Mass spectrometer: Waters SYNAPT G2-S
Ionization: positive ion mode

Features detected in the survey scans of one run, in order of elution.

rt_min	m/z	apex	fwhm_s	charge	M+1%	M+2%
17.29	311.2014	7.7e2	86	-	-	-
17.29	228.2317	5.4e2	83	-	-	-
17.29	768.7034	5.3e2	53	-	-	-
17.29	149.0597	4.7e2	54	-	-	-
17.29	750.5066	4.4e2	29	-	-	-
17.29	236.2000	4.3e2	34	-	-	-
17.35	762.2166	7.8e3	244	-	-	-
17.35	206.1178	1.1e3	193	-	-	-
17.35	311.2950	1.1e3	118	-	-	-
17.35	179.1194	6.1e2	107	-	-	-
17.35	746.5517	5.6e2	69	-	-	-
17.35	202.1798	5.5e2	69	-	-	-
17.35	836.5949	4.7e2	81	-	-	-
17.43	688.1979	5.0e3	188	-	-	-
17.43	538.1625	2.4e3	235	-	-	-
17.43	838.2320	1.0e3	83	-	-	-
17.43	283.2623	9.8e2	485	-	-	-
17.43	693.1781	9.6e2	213	-	-	-
17.43	261.1955	7.6e2	172	-	-	-
17.43	382.2540	7.3e2	169	-	-	-
17.43	363.3094	6.8e2	164	-	-	-
17.43	848.7742	6.3e2	37	-	-	-
17.43	299.1613	5.5e2	91	-	-	-
17.43	289.1408	5.2e2	49	-	-	-
17.43	795.7253	4.9e2	49	-	-	-
17.43	815.6143	4.8e2	83	-	-	-
17.43	753.2338	4.6e2	110	-	-	-
17.43	223.0814	4.5e2	41	-	-	-
17.49	242.2842	1.4e3	251	-	-	-
17.49	843.6627	8.0e2	49	-	-	-
17.49	158.1544	8.0e2	164	-	-	-
17.49	212.1645	7.3e2	262	-	-	-
17.49	789.6369	7.2e2	106	-	-	-
17.49	520.1389	6.8e2	99	-	-	-
17.49	268.1641	5.3e2	34	-	-	-
17.49	241.2685	5.0e2	41	-	-	-
17.49	837.7698	4.6e2	57	-	-	-
17.49	813.5956	4.6e2	42	-	-	-
17.49	835.7541	4.4e2	74	-	-	-
17.57	323.1966	1.1e3	267	-	-	-
17.57	439.2006	9.0e2	37	-	-	-
17.57	764.5334	7.8e2	74	-	-	-
17.57	224.1647	7.3e2	209	-	-	-
17.57	690.1926	7.0e2	118	-	-	-
17.57	285.2899	5.4e2	86	-	-	-
17.57	731.5292	5.3e2	49	-	-	-
17.57	343.9910	4.9e2	41	-	-	-
17.57	684.5591	4.6e2	66	-	-	-
17.57	546.3981	4.4e2	34	-	-	-
17.57	570.5950	4.1e2	29	-	-	-
17.57	308.2191	4.0e2	78	-	-	-
17.63	125.0714	1.6e3	205	-	-	-
17.63	239.1483	8.6e2	242	-	-	-
17.63	328.2080	7.2e2	86	-	-	-
17.63	354.2842	6.8e2	160	-	-	-
17.63	540.4465	6.7e2	66	-	-	-
17.63	711.2043	6.5e2	49	-	-	-
17.63	628.4969	5.7e2	110	-	-	-
17.63	751.5169	5.1e2	62	-	-	-
17.63	325.3289	5.0e2	86	-	-	-
17.71	600.4655	1.0e3	62	-	-	-
17.71	696.6405	9.9e2	90	-	-	-
17.71	831.6681	8.1e2	53	-	-	-
17.71	465.3455	7.2e2	37	-	-	-
17.71	284.0486	5.2e2	46	-	-	-
17.71	640.5897	5.2e2	46	-	-	-
17.71	835.5836	5.0e2	37	-	-	-
17.71	716.5511	4.7e2	78	-	-	-
17.71	220.1706	4.5e2	20	-	-	-
17.71	101.0604	4.4e2	65	-	-	-
17.71	431.3896	4.2e2	86	-	-	-
17.71	389.3953	4.0e2	29	-	-	-
17.71	651.1414	3.9e2	53	-	-	-
17.71	109.1018	3.2e2	24	-	-	-
17.77	371.2269	1.6e3	216	-	-	-
17.77	237.1963	1.5e3	164	-	-	-
17.77	322.2119	1.2e3	233	-	-	-
17.77	786.6013	1.2e3	144	-	-	-
17.77	723.5089	1.1e3	95	-	-	-
17.77	380.2939	9.1e2	226	-	-	-
17.77	292.1903	6.2e2	160	-	-	-
17.77	191.0016	6.1e2	83	-	-	-
17.77	184.0738	5.4e2	57	-	-	-
17.77	792.6563	5.1e2	29	-	-	-
17.83	308.1853	3.8e3	243	-	-	-
17.83	294.2064	1.3e3	254	-	-	-
17.83	283.2645	1.0e3	29	-	-	-
17.83	829.6557	8.6e2	83	-	-	-
17.83	584.4718	6.6e2	193	-	-	-
17.83	835.5961	6.2e2	49	-	-	-
17.83	305.1845	6.2e2	29	-	-	-
17.83	162.0921	5.6e2	91	-	-	-
17.83	503.3053	5.3e2	86	-	-	-
17.83	765.2162	4.7e2	36	-	-	-
17.83	833.6926	4.4e2	29	-	-	-
17.83	376.2594	4.3e2	78	-	-	-
17.83	298.1848	4.2e2	29	-	-	-
17.83	198.1855	4.1e2	53	-	-	-
17.91	133.0863	2.0e3	274	-	-	-
17.91	752.2306	1.9e3	135	-	-	-
17.91	750.5333	7.8e2	32	1	70	-
17.91	224.1284	7.1e2	139	-	-	-
17.91	225.1963	6.6e2	332	-	-	-
17.91	732.5439	5.4e2	144	-	-	-
17.91	841.6503	5.4e2	46	-	-	-
17.91	506.1036	5.0e2	69	-	-	-
17.91	521.1343	4.8e2	91	-	-	-
17.91	776.5839	4.8e2	44	-	-	-
17.91	823.7574	4.8e2	123	-	-	-
17.91	411.3727	4.3e2	20	-	-	-
17.91	118.0658	3.8e2	32	-	-	-
17.97	614.1793	1.7e3	176	-	-	-
17.97	177.1124	1.2e3	226	-	-	-
17.97	170.1367	1.0e3	218	-	-	-
17.97	328.2021	5.6e2	42	-	-	-
17.97	813.6164	5.6e2	22	1	81	-
17.97	151.0972	4.8e2	86	-	-	-
18.05	309.1880	9.2e2	201	-	-	-
18.05	290.1746	7.2e2	140	-	-	-
18.05	279.2061	6.0e2	118	-	-	-
18.05	816.6599	6.0e2	37	-	-	-
18.05	437.3132	5.0e2	71	-	-	-
18.05	324.1997	5.0e2	37	-	-	-
18.05	355.2226	4.9e2	44	-	-	-
18.05	372.2282	4.2e2	49	-	-	-
18.05	621.3917	4.2e2	25	-	-	-
18.05	753.6428	3.4e2	44	-	-	-
18.11	415.2528	1.1e3	164	1	43	-
18.11	277.1904	9.5e2	53	-	-	-
18.11	652.4086	8.0e2	254	-	-	-
18.11	788.6165	7.8e2	44	-	-	-
18.11	564.3638	6.4e2	57	-	-	-
18.11	839.6173	5.8e2	34	-	-	-
18.11	551.3273	5.8e2	49	-	-	-
18.11	842.6657	5.3e2	34	-	-	-
18.11	181.1576	5.2e2	66	-	-	-
18.11	311.2701	4.4e2	54	-	-	-
18.19	829.6692	8.7e2	123	-	-	-
18.19	182.1906	8.6e2	204	-	-	-
18.19	369.4273	6.6e2	98	-	-	-
18.19	796.7407	6.1e2	45	-	-	-
18.25	779.1392	1.0e3	71	-	-	-
18.25	238.1805	9.2e2	147	-	-	-
18.25	211.1809	7.5e2	242	-	-	-
18.25	281.1860	7.2e2	66	-	-	-
18.25	256.2639	7.1e2	127	-	-	-
18.25	103.0760	6.5e2	230	-	-	-
18.25	774.5914	6.4e2	41	-	-	-
18.25	439.1919	6.4e2	29	-	-	-
18.25	784.4932	5.7e2	20	-	-	-
18.25	520.1374	5.3e2	144	-	-	-
18.25	252.1954	4.6e2	45	-	-	-
18.25	570.4544	4.4e2	144	-	-	-
18.25	637.4634	3.4e2	45	-	-	-
18.31	579.5329	8.4e2	53	-	-	-
18.31	195.1226	8.0e2	201	-	-	-
18.31	489.3135	5.6e2	20	-	-	-
18.31	236.1654	5.4e2	86	-	-	-
18.31	291.9931	4.5e2	66	-	-	-
18.31	164.1071	4.4e2	37	-	-	-
18.39	199.1806	1.1e3	118	-	-	-
18.39	495.2617	8.8e2	111	-	-	-
18.39	325.3293	7.0e2	81	-	-	-
18.39	265.0206	5.9e2	22	-	-	-
18.39	399.3584	5.7e2	209	-	-	-
18.39	708.1306	5.7e2	78	-	-	-
18.39	457.3011	4.0e2	49	-	-	-
18.39	477.3058	4.0e2	29	-	-	-
18.45	706.1298	9.6e2	74	-	-	-
18.45	822.7592	8.3e2	45	-	-	-
18.45	311.2922	8.2e2	37	-	-	-
18.45	236.2005	6.1e2	132	-	-	-
18.45	195.1150	5.9e2	49	-	-	-
18.45	585.2892	4.6e2	29	-	-	-
18.45	340.3940	4.5e2	66	-	-	-
18.45	711.2090	4.5e2	41	-	-	-
18.53	327.2008	2.0e3	218	-	-	-
18.53	237.1601	1.1e3	214	-	-	-
18.53	193.1452	9.3e2	233	-	-	-
18.53	181.1337	7.5e2	258	-	-	-
18.53	154.1231	5.6e2	86	-	-	-
18.53	816.6315	4.8e2	25	-	-	-
18.53	272.2581	4.4e2	83	-	-	-
18.53	533.3420	4.4e2	57	-	-	-
18.59	664.4554	2.1e3	127	1	21	-
18.59	841.6681	7.8e2	115	-	-	-
18.59	308.2335	6.3e2	25	-	-	-
18.59	688.5194	6.2e2	25	-	-	-
18.59	208.1331	5.8e2	57	-	-	-
18.59	640.5819	5.6e2	25	-	-	-
18.59	793.6727	5.4e2	37	-	-	-
18.59	401.2376	4.3e2	50	-	-	-
18.59	728.5906	3.9e2	66	-	-	-
18.59	815.6223	3.2e2	36	-	-	-
18.67	137.0464	2.0e3	32	-	-	-
18.67	307.0437	1.9e3	29	-	-	-
18.67	184.1808	1.8e3	115	-	-	-
18.67	296.2944	1.6e3	250	-	-	-
18.67	343.2959	1.3e3	282	-	-	-
18.67	815.6560	8.8e2	66	-	-	-
